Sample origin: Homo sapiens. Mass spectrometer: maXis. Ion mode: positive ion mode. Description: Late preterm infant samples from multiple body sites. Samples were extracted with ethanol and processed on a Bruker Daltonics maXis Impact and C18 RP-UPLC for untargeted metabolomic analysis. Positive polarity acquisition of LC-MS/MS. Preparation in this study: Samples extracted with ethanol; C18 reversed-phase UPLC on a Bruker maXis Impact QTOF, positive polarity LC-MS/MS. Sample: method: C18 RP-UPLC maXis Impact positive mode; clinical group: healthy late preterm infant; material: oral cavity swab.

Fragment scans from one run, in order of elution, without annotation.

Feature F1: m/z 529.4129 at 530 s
529.413 100
527.381 3
527.428 2
195.102 1
172.098 1
229.148 1

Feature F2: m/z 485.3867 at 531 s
485.386 100
483.387 11
466.394 10
482.373 4
467.397 3
350.306 2
368.320 1
133.101 1
468.415 1
392.323 1
443.292 1

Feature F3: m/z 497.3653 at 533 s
381.281 100
382.284 37
494.570 35
497.366 35
439.323 30
459.331 24
423.289 23
495.575 14
495.356 12
395.295 11
424.295 7
440.328 7
383.285 5
460.335 5
495.428 3
301.180 3
191.109 3
159.122 3
495.848 3
381.211 3
107.085 2
193.120 2
421.310 2

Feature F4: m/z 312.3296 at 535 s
312.330 100
149.061 51
105.035 20
88.077 16
150.065 4
310.319 2
135.083 2
139.988 2
133.101 2

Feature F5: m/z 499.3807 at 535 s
459.328 100
499.381 67
460.331 32
461.336 4
497.368 4
381.279 3
477.333 1
193.122 1

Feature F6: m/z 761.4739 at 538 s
325.129 100
184.075 70
543.302 23
260.240 17
326.132 15
560.509 8
544.302 6
759.561 5
278.248 5
761.474 5
561.516 4
243.214 4
542.497 4
300.295 3
758.571 3
185.079 3
261.241 3
722.564 3
396.353 3
445.239 3
545.304 2
231.211 2
337.110 2
365.143 2
327.135 2
543.503 2
578.523 2
723.564 2

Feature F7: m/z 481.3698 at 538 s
481.371 100
479.355 29
437.346 6

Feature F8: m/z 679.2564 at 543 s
365.139 100
337.108 53
366.143 18
338.111 10
117.093 3
99.081 3
677.471 3
175.134 2
367.143 2
677.412 2
108.087 2
87.045 2
157.123 2
233.175 1
676.451 1
137.108 1

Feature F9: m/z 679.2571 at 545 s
365.139 100
337.108 40
366.142 21
338.112 10
367.149 2
677.477 2
117.092 2
677.406 1
108.088 1
157.126 1
99.083 1
243.105 1
87.045 1
676.480 1

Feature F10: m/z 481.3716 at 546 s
481.369 100
479.355 24
353.263 3

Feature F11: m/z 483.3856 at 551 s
483.384 100
480.553 10
481.369 9
481.557 3
480.352 2
135.117 1

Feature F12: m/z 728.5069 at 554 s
728.505 100
725.840 27
725.505 19
726.177 16
726.507 8
389.255 4
447.298 4
117.092 4
726.844 4
505.338 4
175.134 4
184.075 3
563.383 3
679.464 2
621.424 2
233.177 2
186.127 2
390.259 2
157.123 2
313.201 2
725.752 1
157.107 1
331.212 1
215.147 1
115.075 1
725.991 1
371.244 1
564.386 1
